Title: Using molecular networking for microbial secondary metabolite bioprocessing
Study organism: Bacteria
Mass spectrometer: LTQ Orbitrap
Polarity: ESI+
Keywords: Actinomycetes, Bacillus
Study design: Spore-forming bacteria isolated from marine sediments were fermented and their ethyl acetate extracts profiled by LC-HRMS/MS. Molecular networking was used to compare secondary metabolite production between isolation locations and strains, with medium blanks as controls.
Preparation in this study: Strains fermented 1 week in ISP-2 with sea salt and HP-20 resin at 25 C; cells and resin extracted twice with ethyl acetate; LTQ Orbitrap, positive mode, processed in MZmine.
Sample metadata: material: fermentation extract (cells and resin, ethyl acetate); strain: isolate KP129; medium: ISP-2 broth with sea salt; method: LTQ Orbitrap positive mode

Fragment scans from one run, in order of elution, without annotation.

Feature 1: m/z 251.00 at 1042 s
peak_mz	RA (%)
174.992	100
98.984	73

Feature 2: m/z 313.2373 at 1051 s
peak_mz	RA (%)
295.226	100
277.216	98
259.205	11
241.195	5
227.164	5
209.154	11

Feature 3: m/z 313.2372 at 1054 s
peak_mz	RA (%)
295.226	100
277.215	95
259.205	11
241.195	5
227.164	5
209.153	11

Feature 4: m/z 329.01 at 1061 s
peak_mz	RA (%)
252.997	100
252.003	8
251.000	55
176.989	18
174.992	36
98.984	17

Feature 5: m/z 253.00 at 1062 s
peak_mz	RA (%)
176.989	69
174.992	69
98.984	100

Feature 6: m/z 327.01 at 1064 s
peak_mz	RA (%)
251.000	100
174.992	35
98.984	10

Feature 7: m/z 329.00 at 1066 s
peak_mz	RA (%)
252.997	100
252.003	8
251.000	55
176.989	18
174.992	38
98.984	19

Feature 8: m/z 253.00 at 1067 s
peak_mz	RA (%)
176.989	67
174.992	67
98.984	100

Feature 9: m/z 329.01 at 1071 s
peak_mz	RA (%)
252.997	100
252.004	8
251.000	56
176.989	17
174.992	35
98.984	16

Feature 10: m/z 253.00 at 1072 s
peak_mz	RA (%)
176.989	65
175.995	5
174.992	70
98.984	100

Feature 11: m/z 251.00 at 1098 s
peak_mz	RA (%)
174.992	100
98.984	69

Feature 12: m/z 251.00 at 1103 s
peak_mz	RA (%)
174.992	100
98.984	76

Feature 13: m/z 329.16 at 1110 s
peak_mz	RA (%)
315.145	15
314.141	100
252.997	13
251.000	7

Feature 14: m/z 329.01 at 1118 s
peak_mz	RA (%)
315.144	12
314.141	51
273.818	10
252.997	100
252.003	7
251.000	54
176.989	15
174.992	35
98.984	13

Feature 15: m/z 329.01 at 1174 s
peak_mz	RA (%)
289.158	5
273.818	11
268.263	6
252.997	100
252.003	8
251.000	54
176.989	16
174.992	33
98.984	12

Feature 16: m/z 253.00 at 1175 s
peak_mz	RA (%)
242.775	5
235.092	6
209.153	5
176.989	74
176.908	4
174.992	67
137.966	5
126.022	5
98.984	100
64.961	4

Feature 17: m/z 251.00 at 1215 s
peak_mz	RA (%)
174.992	100
98.984	74

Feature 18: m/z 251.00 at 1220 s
peak_mz	RA (%)
174.992	100
98.984	73

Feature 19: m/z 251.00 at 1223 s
peak_mz	RA (%)
174.992	100
98.984	76

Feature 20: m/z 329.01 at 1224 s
peak_mz	RA (%)
273.818	10
252.997	100
252.003	8
251.000	54
176.989	12
174.992	32
98.984	11

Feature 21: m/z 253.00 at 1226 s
peak_mz	RA (%)
218.017	5
176.989	64
174.992	68
98.984	100
98.871	4
61.950	4

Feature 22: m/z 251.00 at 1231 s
peak_mz	RA (%)
174.992	100
98.984	74

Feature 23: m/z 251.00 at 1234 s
peak_mz	RA (%)
174.992	100
98.984	77

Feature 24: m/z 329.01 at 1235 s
peak_mz	RA (%)
273.818	11
252.997	100
252.003	7
251.000	55
209.117	6
176.989	15
174.992	32
98.984	12

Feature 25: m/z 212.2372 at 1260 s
peak_mz	RA (%)
212.237	100
206.106	6
196.084	5
191.869	7
189.810	8
144.986	6
144.943	6
126.847	5
101.139	6
79.886	6

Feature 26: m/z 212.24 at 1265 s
peak_mz	RA (%)
212.237	100
184.060	7
108.907	7
98.876	6
83.990	6
62.934	7
62.001	6
56.003	6

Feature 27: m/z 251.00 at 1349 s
peak_mz	RA (%)
174.992	100
98.984	76

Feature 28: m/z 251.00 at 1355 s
peak_mz	RA (%)
174.992	100
98.984	71

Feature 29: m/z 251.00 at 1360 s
peak_mz	RA (%)
174.992	100
98.984	73

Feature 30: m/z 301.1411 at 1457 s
peak_mz	RA (%)
284.078	9
273.818	50
252.253	7
246.082	8
245.079	100
231.273	5
201.877	6
112.111	5
98.111	5
72.937	6

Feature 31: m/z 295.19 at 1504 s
peak_mz	RA (%)
284.078	4
277.215	7
273.818	25
190.058	6
189.091	14
189.055	100
171.044	8
147.044	21
133.065	11

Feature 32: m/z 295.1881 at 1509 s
peak_mz	RA (%)
292.243	7
284.079	10
277.216	31
273.818	64
264.104	10
252.233	14
235.113	8
189.091	26
189.054	100
147.044	41

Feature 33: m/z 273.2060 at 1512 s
peak_mz	RA (%)
259.190	100
217.143	54
203.128	30
185.117	9

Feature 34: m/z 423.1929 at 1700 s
peak_mz	RA (%)
342.183	5
302.160	5
301.156	44
280.177	15
279.174	100
273.818	13
239.149	4
133.065	26

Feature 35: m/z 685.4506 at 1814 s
peak_mz	RA (%)
667.439	24
554.355	36
536.344	15
508.350	14
459.282	10
455.287	14
441.271	100
423.261	13
395.266	17
328.187	9

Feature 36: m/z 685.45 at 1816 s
peak_mz	RA (%)
667.438	25
554.354	36
536.344	17
508.349	14
459.281	12
455.286	13
441.270	100
423.259	14
395.265	19
342.203	10

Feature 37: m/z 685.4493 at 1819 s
peak_mz	RA (%)
667.438	25
554.354	38
536.344	17
508.349	14
459.281	12
455.286	15
441.270	100
423.260	14
395.266	18
273.818	19

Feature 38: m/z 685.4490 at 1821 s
peak_mz	RA (%)
667.439	18
554.355	33
536.345	17
508.349	11
455.286	12
441.271	100
423.261	14
395.266	18
328.187	11
273.819	23

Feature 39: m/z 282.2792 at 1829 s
peak_mz	RA (%)
273.818	20
266.256	7
265.252	100
248.245	8
247.242	84
226.217	5
211.136	10
177.163	5
163.148	5
134.096	15

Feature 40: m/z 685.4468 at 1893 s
peak_mz	RA (%)
667.437	22
554.354	34
536.342	9
508.346	11
455.286	9
441.270	100
423.259	11
395.264	14
328.186	10
273.818	35

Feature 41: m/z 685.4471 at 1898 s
peak_mz	RA (%)
667.436	23
554.354	39
536.343	15
526.358	10
508.349	14
455.286	13
441.270	100
423.259	13
395.265	18
273.817	21

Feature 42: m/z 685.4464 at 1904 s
peak_mz	RA (%)
667.438	20
645.720	18
554.354	30
536.344	16
508.347	12
448.412	12
441.270	100
395.264	19
284.078	12
273.817	69

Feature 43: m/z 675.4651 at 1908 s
peak_mz	RA (%)
675.463	12
645.733	6
587.411	7
448.423	5
420.228	17
419.224	100
375.199	8
284.078	5
273.817	30
264.101	5

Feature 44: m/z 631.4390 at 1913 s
peak_mz	RA (%)
543.381	8
528.409	4
448.432	6
376.202	11
375.198	100
359.878	4
331.172	8
284.078	6
273.818	35
242.842	4

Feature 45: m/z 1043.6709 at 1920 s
peak_mz	RA (%)
1026.642	22
1015.673	11
971.684	17
931.588	26
930.584	52
813.506	13
800.494	39
799.491	100
728.509	12
727.506	31

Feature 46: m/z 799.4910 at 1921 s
peak_mz	RA (%)
782.462	6
755.500	6
728.510	34
727.506	100
711.512	6
701.491	11
656.470	7
273.818	9

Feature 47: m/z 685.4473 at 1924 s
peak_mz	RA (%)
667.437	21
554.354	37
536.342	16
508.349	11
455.285	13
441.270	100
423.258	15
395.264	14
273.818	35
227.175	10

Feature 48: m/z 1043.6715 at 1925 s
peak_mz	RA (%)
1026.642	27
971.683	21
944.599	19
931.588	26
930.584	56
814.510	19
813.507	46
800.494	38
799.491	100
727.506	29

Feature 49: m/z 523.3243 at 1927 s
peak_mz	RA (%)
464.305	26
463.302	100
403.281	10
366.268	4
365.265	23
273.817	6

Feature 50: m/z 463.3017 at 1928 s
peak_mz	RA (%)
404.284	21
403.281	100
381.298	10
273.818	19

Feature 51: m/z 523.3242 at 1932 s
peak_mz	RA (%)
464.306	26
463.302	100
403.280	9
365.265	24
273.818	13

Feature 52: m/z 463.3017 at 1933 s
peak_mz	RA (%)
448.428	7
404.284	24
403.281	100
381.300	7
308.110	5
284.077	5
273.818	40
264.103	6
181.904	4
179.026	4

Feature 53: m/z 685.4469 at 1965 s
peak_mz	RA (%)
667.437	25
554.353	40
536.343	16
508.348	15
459.280	10
455.285	13
441.270	100
423.259	15
395.264	21
328.186	10

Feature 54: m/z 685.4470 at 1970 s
peak_mz	RA (%)
667.436	21
554.353	34
536.342	17
508.347	12
455.285	14
442.273	17
441.269	100
423.259	16
395.264	19
273.817	16

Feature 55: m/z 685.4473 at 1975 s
peak_mz	RA (%)
667.436	24
554.353	36
536.343	18
508.347	16
442.272	14
441.270	100
423.259	13
395.264	19
328.186	13
273.818	14

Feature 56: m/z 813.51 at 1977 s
peak_mz	RA (%)
796.480	6
769.517	6
742.525	36
741.521	100
725.529	6
715.507	10
670.486	8

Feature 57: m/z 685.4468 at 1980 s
peak_mz	RA (%)
667.436	21
554.353	35
536.342	13
508.348	16
455.286	12
441.270	100
423.259	12
395.264	16
328.186	10
273.818	18

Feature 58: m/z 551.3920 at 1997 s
peak_mz	RA (%)
440.268	21
439.265	100
327.140	23
273.818	5

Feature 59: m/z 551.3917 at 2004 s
peak_mz	RA (%)
440.268	19
439.265	100
327.140	25

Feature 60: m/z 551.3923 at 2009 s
peak_mz	RA (%)
440.268	23
439.265	100
327.140	24
